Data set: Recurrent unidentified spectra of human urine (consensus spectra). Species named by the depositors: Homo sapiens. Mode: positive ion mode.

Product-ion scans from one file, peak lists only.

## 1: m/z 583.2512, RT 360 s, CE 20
mz	INTENSITY
205.097	999
188.071	406
348.069	284
310.176	254
408.065	89
178.225	77
172.037	66
575.381	65
96.895	62
397.038	59
188.884	58
261.133	57
257.981	56
267.997	55
222.812	55
188.895	54
212.992	54
93.081	54
106.993	50
196.158	32
511.026	31

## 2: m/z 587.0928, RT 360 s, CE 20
mz	INTENSITY
411.063	999
280.025	236
383.005	197
393.052	145
401.015	72
266.993	39
279.028	37
410.064	36
383.072	33
132.044	33
587.098	31
262.014	27
466.915	27
474.193	26
292.747	26
549.551	25
93.870	25
536.903	25
298.758	25
361.052	24
188.071	24
474.123	23

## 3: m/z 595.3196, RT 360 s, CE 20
mz	INTENSITY
595.320	999
178.226	111
286.151	111
205.097	107
132.044	99
188.070	69
98.922	63
482.712	63
340.345	54
71.940	54
587.466	53
138.074	51
549.318	51
190.783	49
457.851	49
188.056	47
390.284	47
355.250	46
456.270	46
378.796	45
519.939	44
213.098	30
98.135	29
59.906	27

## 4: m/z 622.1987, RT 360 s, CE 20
mz	INTENSITY
205.098	999
188.071	197
132.045	43
178.215	37
343.061	28
237.835	27
237.066	27
538.286	27

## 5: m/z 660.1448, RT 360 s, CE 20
mz	INTENSITY
376.097	999
456.054	266
447.135	139
394.108	65
132.044	27
107.860	22

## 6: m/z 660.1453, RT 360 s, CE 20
mz	INTENSITY
376.097	999
456.054	235
447.135	129
257.981	43
376.126	41
394.108	40
232.831	37
326.352	37
247.031	36
117.971	36
193.826	36
649.094	36
158.935	35
96.059	34
552.402	33
251.721	32
179.227	29
58.947	20
87.990	20

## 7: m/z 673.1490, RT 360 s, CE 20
mz	INTENSITY
348.069	999
172.037	167
497.105	69
366.069	36
530.481	28
205.098	27
444.924	27
417.108	26
396.067	26
189.020	25
383.937	25
88.862	24
418.001	24
645.166	24
535.593	24
350.861	24
123.941	24
489.077	24
556.662	24
128.853	24
353.840	23
520.036	23
397.070	23
132.044	23

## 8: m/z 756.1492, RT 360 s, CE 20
mz	INTENSITY
382.044	999
364.034	520
560.094	519
304.013	382
322.023	343
400.057	156
346.024	142
402.073	134
276.019	97
411.047	84
328.014	84
369.037	77
294.029	76
260.023	67
351.027	54
286.141	47
153.079	42
491.674	40
172.854	40
132.045	39
394.057	39
499.819	38
470.067	37
264.871	37
72.019	37
68.098	37
454.033	37
108.029	35

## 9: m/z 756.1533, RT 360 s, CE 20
mz	INTENSITY
382.045	999
560.094	585
364.034	475
304.013	342
322.024	327
346.023	175
400.056	161
402.072	140
276.017	137
411.047	86
328.013	68
260.023	64
578.105	62
369.037	41
294.027	41
130.065	37
284.023	36
367.000	34
153.913	33
582.935	32
574.448	32
302.034	32
464.812	31
713.139	31
473.420	30
535.853	30
167.009	30
416.761	29

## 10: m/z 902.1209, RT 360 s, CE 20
mz	INTENSITY
513.081	999
382.044	338
497.087	230
364.035	154
257.981	90
138.055	86
880.742	83
540.068	82
270.077	78
689.115	76
353.234	72
549.779	70
515.099	69
220.206	69
389.725	68
100.062	64
434.381	63
115.921	62
81.090	62
86.032	60
364.423	56
152.829	53
279.067	49
205.867	47
383.860	44
77.950	38
288.283	35

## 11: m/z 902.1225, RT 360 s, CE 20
mz	INTENSITY
513.082	999
382.045	329
497.087	271
364.034	190
689.114	84
178.226	68
540.067	64
450.031	55
536.828	49
522.056	48
444.544	47
495.075	43
79.034	43
145.109	41
85.919	41
285.854	41
820.056	40
461.804	40
154.830	40
346.022	40
405.390	40
69.979	40
322.025	39
552.904	36
189.150	35
506.984	33
280.125	26
574.046	26

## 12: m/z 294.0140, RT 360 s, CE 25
mz	INTENSITY
270.998	999
243.003	600
271.035	574
268.982	426
240.987	286
241.995	270
289.047	267
289.008	222
132.045	156
208.999	142
225.027	116
253.025	108
266.019	84
212.992	80
253.000	80
179.996	80
167.057	74
284.977	73
258.998	71
280.993	67
207.017	63
194.982	62
224.024	62
207.990	62
236.008	59
268.997	57
226.950	55
139.988	53

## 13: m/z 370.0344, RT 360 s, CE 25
mz	INTENSITY
185.996	999
167.986	890
213.991	682
229.986	496
247.997	496
264.044	447
142.006	317
230.994	280
290.023	266
308.034	256
246.033	214
218.038	165
244.017	144
309.041	143
262.028	133
216.022	117
230.069	105
265.051	89
187.005	88
249.005	70
211.976	58
188.012	47
220.054	44
370.034	41
168.993	39
280.039	39
253.986	38
353.032	36

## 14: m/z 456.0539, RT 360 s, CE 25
mz	INTENSITY
261.055	999
376.097	550
243.044	170
279.065	151
233.003	67
260.999	59
280.154	48
287.986	39
280.118	36
411.033	36
114.066	34
394.109	34
269.973	30
456.056	25
390.036	23
340.013	21
224.024	21

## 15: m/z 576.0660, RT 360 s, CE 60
mz	INTENSITY
193.990	999
132.044	828
177.995	669
263.995	597
268.997	506
221.985	350
245.985	344
205.990	316
287.007	305
233.985	300
257.985	286
275.995	249
224.001	206
217.990	173
144.958	169
204.982	155
197.067	143
266.981	139
189.995	126
203.975	114
271.998	112
128.964	110
248.996	94
168.958	93
159.984	83
250.986	75
253.002	72
132.958	71

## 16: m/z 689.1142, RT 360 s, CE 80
mz	INTENSITY
178.018	999
180.033	926
144.981	652
56.965	626
224.023	545
84.960	493
162.992	454
196.028	450
206.013	435
198.044	421
126.970	256
160.007	227
128.986	170
208.028	129
110.976	107
102.970	101
162.023	89
234.008	87
215.997	84
98.976	82
146.997	78
116.986	73
83.976	66
252.018	65
203.997	57
236.023	56
188.002	56
158.997	55

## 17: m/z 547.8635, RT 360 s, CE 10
mz	INTENSITY
547.864	999
204.086	87
178.228	65
542.190	50
323.676	34
92.072	32
111.041	32
64.941	32
113.918	32
111.031	31
379.319	31
91.924	30
99.092	29
230.887	22
190.017	18

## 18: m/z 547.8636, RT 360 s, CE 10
mz	INTENSITY
547.864	999
542.189	68
541.859	65
542.525	51
204.087	47
178.217	32
167.126	29
168.164	28
501.316	27
537.507	23
134.899	14

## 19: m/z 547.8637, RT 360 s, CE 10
mz	INTENSITY
547.863	999
205.097	47
166.123	43
542.195	40
204.086	38
447.321	38
167.126	36
281.709	34
248.270	33
540.402	32
77.890	31
83.891	31
334.667	30
410.367	30
455.751	30
483.507	30
239.277	30
195.855	30
247.011	30
346.082	30
381.433	29
477.558	29
409.700	29
221.772	28
433.029	28
463.556	28
118.869	17
374.714	17

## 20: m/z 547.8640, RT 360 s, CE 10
mz	INTENSITY
547.863	999
166.123	190
167.126	154
542.195	42
204.086	38
541.858	33
184.964	31
66.091	30
161.984	29
231.181	26
386.665	26
339.042	26
468.045	18
96.104	15
248.050	15
67.976	15

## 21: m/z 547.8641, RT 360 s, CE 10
mz	INTENSITY
547.863	999
204.087	65
542.192	43
205.097	42
541.861	41
398.879	29
150.986	26
474.684	26
171.992	26
217.139	26
322.689	26
387.669	25
222.026	25
318.336	24
101.909	23
111.964	15

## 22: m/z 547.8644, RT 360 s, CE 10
mz	INTENSITY
547.864	999
204.087	108
166.122	69
542.192	58
542.524	53
252.819	31
237.231	29
205.097	29
91.102	29
541.859	28
427.066	28
100.951	27
167.126	27
333.778	26
171.044	26
128.833	25
176.111	24
91.969	16

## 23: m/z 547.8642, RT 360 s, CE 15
mz	INTENSITY
547.863	999
542.190	149
541.861	138
542.523	116
204.087	101
504.847	85
355.066	74
497.659	66
166.012	65
189.004	64
509.517	64
288.013	63
443.341	62
390.145	62
455.490	61
59.017	58
75.997	58
253.078	56
263.125	55
114.008	50
177.211	44
277.928	40

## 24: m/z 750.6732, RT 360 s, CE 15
mz	INTENSITY
750.674	999
178.226	198
205.097	128
257.980	86
286.141	77
270.031	71
189.216	70
201.908	69
246.090	66
454.949	65
318.951	63
153.942	63
310.932	63
89.110	63
309.290	62
634.675	61
721.790	57
82.979	56
171.045	37
259.802	34

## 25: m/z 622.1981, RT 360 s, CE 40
mz	INTENSITY
188.071	999
205.097	123
146.060	106
409.137	40
227.994	33
445.253	32
561.201	32
85.925	31
396.677	30
293.238	29
559.269	28
321.194	28
306.748	26

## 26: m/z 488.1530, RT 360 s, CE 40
mz	INTENSITY
188.071	999
224.023	264
206.013	190
146.060	139
271.036	131
205.097	54
283.998	50
144.081	48
242.053	48
227.995	48
341.057	46
132.045	44
289.047	43
159.092	39
390.029	34
396.277	32
278.947	32
395.798	30
471.496	29
196.046	29
122.028	29
188.003	29
264.871	28

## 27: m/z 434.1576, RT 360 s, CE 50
mz	INTENSITY
184.052	999
185.055	60
148.075	36

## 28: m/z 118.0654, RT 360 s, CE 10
mz	INTENSITY
118.065	999
91.055	13

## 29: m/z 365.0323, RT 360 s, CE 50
mz	INTENSITY
295.015	999
158.988	159
277.005	83
189.102	80
319.027	63
189.066	62
171.055	46
252.009	42
139.982	41
251.025	39
116.966	37
225.026	35
237.993	33
145.076	30
56.965	30
168.972	29
132.044	27
84.081	24
178.017	22
84.960	22
224.023	22
144.981	20
115.982	20

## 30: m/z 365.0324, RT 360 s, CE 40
mz	INTENSITY
295.015	999
319.027	350
158.988	117
277.005	75
189.066	56
168.972	56
294.032	47
186.983	42
320.011	37
225.027	32
224.023	27
189.102	24
251.026	24
296.017	24
206.012	22
323.011	20
